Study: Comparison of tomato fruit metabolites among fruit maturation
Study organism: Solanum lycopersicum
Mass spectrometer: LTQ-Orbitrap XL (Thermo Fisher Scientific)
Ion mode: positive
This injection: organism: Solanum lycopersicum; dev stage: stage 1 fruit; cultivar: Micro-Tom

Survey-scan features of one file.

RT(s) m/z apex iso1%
630 753.162 1.9e5 -
630 731.179 1.7e5 38
630 377.084 1.5e5 17
630 963.376 1.3e5 44
630 204.087 1.2e5 -
630 543.135 9.3e4 77
630 736.157 8.7e4 58
630 356.116 7.2e4 -
630 393.058 6.0e4 -
630 198.650 5.9e4 -
630 913.205 4.9e4 85
630 930.244 4.6e4 35
632 400.160 3.4e5 20
632 551.123 1.5e5 51
632 728.171 1.2e5 78
632 1087.251 9.6e4 45
632 1116.205 7.6e4 72
633 355.120 1.6e5 -
633 382.062 1.5e5 40
633 225.528 1.0e5 28
633 664.292 9.3e4 34
633 419.073 7.9e4 -
633 327.221 6.0e4 -
633 238.055 5.9e4 -
633 163.045 4.1e4 -
634 357.110 2.7e5 -
634 808.360 1.9e5 38
634 374.076 1.3e5 46
634 274.201 1.0e5 -
634 762.109 9.1e4 41
634 571.192 6.3e4 -
634 355.141 6.1e4 -
634 198.647 5.8e4 -
634 754.165 5.7e4 -
634 217.542 5.7e4 -
634 366.087 4.5e4 -
636 774.282 2.5e5 34
636 425.066 4.8e4 -
637 1014.367 1.3e5 52
637 448.218 6.8e4 -
637 246.170 6.3e4 -
637 327.230 5.4e4 -
637 403.160 5.4e4 -
637 439.055 4.4e4 -
637 373.113 4.3e4 -
638 822.339 1.1e5 38
638 677.255 9.2e4 28
638 218.102 9.0e4 -
638 408.223 6.9e4 -
638 217.097 5.2e4 -
638 711.334 4.6e4 -
640 295.102 2.1e5 13
640 806.308 1.9e5 51
640 725.313 1.2e5 37
640 508.202 1.2e5 28
640 420.195 5.7e4 -
640 670.219 4.6e4 -
640 271.118 4.3e4 -
641 160.133 1.1e5 -
641 322.186 9.2e4 -
641 760.386 5.0e4 36
643 177.055 1.3e5 -
643 161.044 6.3e4 -
643 210.076 4.0e4 -
644 166.086 2.5e5 10
644 212.092 2.3e5 -
644 180.087 1.9e5 -
644 238.071 5.1e4 -
644 538.249 4.1e4 -
644 192.066 3.9e4 -
646 230.102 3.4e5 11
646 852.313 2.6e5 48
646 163.060 2.3e5 -
646 198.097 1.7e5 -
646 340.160 1.5e5 13
646 237.087 1.4e5 -
646 204.087 1.3e5 -
646 104.071 9.3e4 -
646 254.102 8.2e4 -
646 248.113 7.5e4 -
646 434.202 5.9e4 -
646 146.081 5.7e4 -
646 223.118 4.5e4 -
646 464.170 4.5e4 -
646 130.526 4.0e4 -
647 241.107 2.5e5 10
647 522.218 8.3e4 25
647 223.096 7.8e4 -
647 503.243 5.3e4 -
649 295.165 3.2e5 15
652 335.134 2.8e5 16
652 353.144 1.8e5 19
652 159.102 5.2e4 -
652 235.176 4.5e4 -
654 340.197 1.0e5 22
654 177.112 9.9e4 -
654 822.303 8.8e4 36
654 457.112 8.2e4 19
654 443.100 4.8e4 -
654 143.107 4.8e4 -
654 773.214 4.0e4 49
654 442.092 3.9e4 -
656 389.181 1.6e5 20
656 434.238 1.5e5 21
656 311.995 1.3e5 -
656 381.035 1.2e5 -
656 131.086 8.0e4 -
656 794.381 4.4e4 -
658 166.086 2.7e5 -
658 104.071 7.3e4 -
658 411.162 6.4e4 -
659 161.044 6.3e4 -
659 337.149 4.8e4 -
659 325.113 3.9e4 -
661 175.097 2.6e5 7
661 198.097 1.9e5 -
661 549.254 1.7e5 25
661 387.201 1.3e5 16
661 128.071 1.1e5 -
661 157.086 1.0e5 -
661 382.207 6.0e4 -
661 318.227 5.0e4 -
661 207.138 4.0e4 -
661 223.118 3.8e4 -
663 230.102 4.2e5 11
663 163.060 2.1e5 7
663 237.087 1.6e5 -
663 204.087 1.3e5 -
663 254.102 9.7e4 -
663 380.191 6.2e4 -
663 109.028 5.9e4 -
664 115.039 4.9e4 -
666 408.223 1.5e5 18
666 391.196 6.9e4 -
668 374.145 1.6e5 17
668 282.097 1.2e5 -
668 125.986 5.4e4 -
670 225.076 3.5e5 10
670 207.065 7.1e4 -
670 441.175 5.0e4 45
670 427.378 3.8e4 -
672 387.129 6.4e4 -
672 404.191 6.3e4 -
672 406.243 4.5e4 -
673 379.038 3.7e5 6
673 180.087 2.1e5 6
673 232.191 7.7e4 -
673 132.102 7.1e4 -
673 207.102 4.3e4 -
675 166.086 2.7e5 10
675 163.060 2.2e5 -
675 394.243 2.2e5 -
675 237.087 1.9e5 -
675 198.097 1.9e5 -
675 248.113 1.1e5 -
675 238.071 7.5e4 -
675 104.071 7.2e4 -
675 223.118 4.9e4 -
675 279.988 4.8e4 -
675 280.995 4.0e4 -
675 170.081 3.8e4 -
676 276.217 2.2e5 13
676 102.055 2.1e5 -
676 204.087 1.3e5 -
676 254.102 1.0e5 -
676 146.081 6.1e4 -
676 161.044 5.9e4 -
676 192.066 5.3e4 -
676 236.092 5.0e4 -
676 325.113 4.4e4 -
676 213.095 4.0e4 -
676 224.055 4.0e4 -
676 251.034 3.9e4 -
679 464.213 4.0e5 21
679 160.141 1.5e5 -
681 456.136 1.5e5 20
681 277.166 8.6e4 -
681 327.254 4.0e4 -
682 160.642 1.4e5 -
682 376.179 5.3e4 -
684 390.741 1.4e5 56
684 279.243 9.9e4 22
684 354.325 8.5e4 21
684 290.160 5.4e4 -
684 169.153 4.2e4 -
686 129.139 3.8e5 7
686 211.133 1.7e5 13
686 152.115 1.1e5 -
686 428.155 6.2e4 -
686 548.197 4.4e4 -
687 254.102 1.2e5 -
687 112.112 9.3e4 -
687 133.101 7.6e4 -
687 177.672 4.5e4 -
688 166.086 2.7e5 -
688 163.060 1.9e5 -
688 407.155 1.5e5 17
688 177.666 1.3e5 21
688 475.211 9.9e4 23
688 193.122 7.4e4 -
688 238.071 7.0e4 -
688 391.196 6.5e4 29
688 161.044 6.0e4 -
688 192.066 5.0e4 -
688 198.653 4.2e4 -
688 177.175 4.2e4 -
688 327.260 4.0e4 -
688 177.174 4.0e4 -
690 212.092 2.9e5 -
690 374.144 2.5e5 17
690 177.055 2.2e5 9
690 822.303 1.6e5 35
690 204.087 1.4e5 -
690 408.223 1.4e5 20
690 442.192 1.4e5 20
690 177.164 1.1e5 -
690 373.186 6.7e4 -
690 104.071 6.4e4 -
690 438.233 5.6e4 -
690 353.319 5.4e4 -
690 168.651 5.1e4 -
690 353.337 5.0e4 -
690 187.133 4.9e4 -
690 325.113 4.9e4 -
690 327.272 4.6e4 -
691 230.102 4.3e5 11
691 394.243 2.9e5 21
691 237.087 1.8e5 11
692 371.254 1.9e5 49
694 210.076 7.1e4 -
694 408.214 5.3e4 -
695 404.228 1.8e5 21
695 389.155 1.4e5 25
695 422.202 1.1e5 20
695 570.276 6.8e4 24
696 442.228 8.0e4 -
696 163.075 4.5e4 -
698 353.171 1.3e5 -
698 432.259 9.9e4 21
698 406.215 4.8e4 -
699 225.148 3.1e5 17
701 274.201 2.8e5 15
701 161.149 1.6e5 26
701 506.187 6.3e4 -
701 327.254 4.9e4 -
702 163.039 2.8e5 12
702 369.191 1.9e5 21
702 254.102 1.2e5 -
702 193.071 6.2e4 -
702 161.044 5.2e4 -
702 236.092 4.5e4 -
702 149.096 4.1e4 -
703 163.060 2.1e5 -
703 792.401 7.7e4 47
703 295.102 7.6e4 -
703 251.149 6.0e4 -
703 383.191 4.4e4 -
705 209.117 3.3e5 12
705 794.380 3.1e5 40
705 212.092 2.7e5 -
705 198.097 1.4e5 -
705 191.107 1.4e5 14
705 180.087 1.4e5 -
705 204.087 1.3e5 -
705 248.113 1.1e5 -
705 788.391 8.9e4 38
705 492.244 7.5e4 -
705 238.071 7.0e4 -
705 104.071 6.3e4 -
705 192.066 6.0e4 -
705 368.259 5.9e4 44
705 146.081 5.6e4 -
705 427.136 5.5e4 -
705 432.223 5.0e4 -
705 695.339 4.4e4 -
705 223.118 4.2e4 -
705 760.302 4.1e4 -
705 544.202 4.0e4 -
705 997.454 4.0e4 -
706 411.162 1.9e5 18
706 565.341 7.4e4 62
706 115.039 3.8e4 -
708 434.238 1.6e5 21
708 329.105 1.2e5 15
708 442.092 9.9e4 -
708 413.139 6.7e4 -
708 214.067 6.6e4 -
709 443.100 1.5e5 -
709 404.191 1.1e5 16
709 364.142 9.5e4 -
709 225.112 9.2e4 -
709 387.165 6.8e4 -
709 198.646 5.0e4 -
709 187.123 4.8e4 -
709 167.107 4.1e4 -
709 327.266 3.9e4 -
709 213.112 3.9e4 -
711 341.138 8.3e4 -
711 246.170 7.9e4 -
711 392.191 5.3e4 -
711 231.113 5.2e4 -
712 340.160 1.5e5 13
712 556.239 1.4e5 30
712 702.282 4.5e4 -
714 464.213 6.1e4 -
714 502.239 5.8e4 -
716 474.260 2.1e5 30
717 212.092 3.3e5 9
717 404.228 3.1e5 24
717 189.127 2.6e5 15
717 180.087 1.9e5 -
717 198.097 1.6e5 -
717 254.102 1.5e5 -
717 248.113 1.2e5 -
717 382.207 7.9e4 -
717 238.071 7.5e4 -
717 132.102 6.4e4 -
717 304.175 5.8e4 -
717 224.055 4.6e4 -
717 185.117 4.0e4 -
717 266.123 3.9e4 -
719 166.086 2.7e5 10
719 237.087 2.0e5 14
719 163.060 2.0e5 -
719 204.087 1.4e5 -
719 128.071 1.0e5 -
719 104.071 6.6e4 -
719 192.066 6.1e4 -
719 161.044 5.7e4 -
719 161.149 5.6e4 -
719 371.316 5.4e4 -
719 214.107 4.8e4 -
719 325.113 4.2e4 -
719 414.045 3.9e4 -
720 276.217 3.0e5 17
721 440.148 5.4e4 -
723 487.192 1.2e5 23
723 437.202 1.1e5 18
723 419.191 6.6e4 -
723 184.175 6.4e4 -
723 454.228 5.6e4 -
723 473.195 4.6e4 -
723 153.127 4.5e4 -
725 391.196 9.3e4 -
725 325.139 8.1e4 -
725 504.219 5.1e4 -
727 193.122 5.7e4 -
727 373.186 5.3e4 -
727 235.184 4.0e4 -
728 444.165 3.5e5 22
728 462.176 3.0e5 25
728 852.313 8.3e4 39
728 388.254 4.0e4 -
730 166.086 2.7e5 -
730 254.102 1.5e5 11
730 387.128 1.5e5 21
730 198.097 1.4e5 -
730 204.087 1.4e5 -
730 404.155 1.3e5 18
730 195.085 8.6e4 -
730 104.071 8.5e4 -
730 596.255 7.1e4 19
730 146.081 6.8e4 -
730 192.066 5.7e4 -
730 251.034 4.8e4 -
730 161.044 4.7e4 -
730 182.081 4.3e4 -
730 218.081 4.2e4 -
731 225.076 4.0e5 12
731 230.175 2.0e5 12
731 614.302 1.3e5 22
731 207.065 8.9e4 -
731 390.643 4.4e4 30
731 540.612 4.2e4 -
733 773.213 3.3e5 38
733 524.234 2.0e5 22
733 499.144 5.2e4 -
733 626.229 5.0e4 -
733 290.150 4.9e4 -
735 182.985 1.3e5 -
735 475.211 1.1e5 21
735 400.218 9.6e4 -
735 356.191 9.0e4 -
735 406.243 6.5e4 -
735 209.154 5.7e4 -
735 584.255 5.1e4 -
735 806.308 4.2e4 51
736 337.187 1.5e5 16
736 320.243 1.0e5 25
736 197.117 5.1e4 -
740 461.228 5.3e4 -
740 348.202 4.1e4 -
740 480.171 3.8e4 -
742 339.107 5.3e4 -
742 334.222 4.7e4 -
742 357.118 4.7e4 -
744 638.229 9.2e4 33
744 902.089 8.7e4 93
744 404.191 5.1e4 -
746 361.149 1.2e5 21
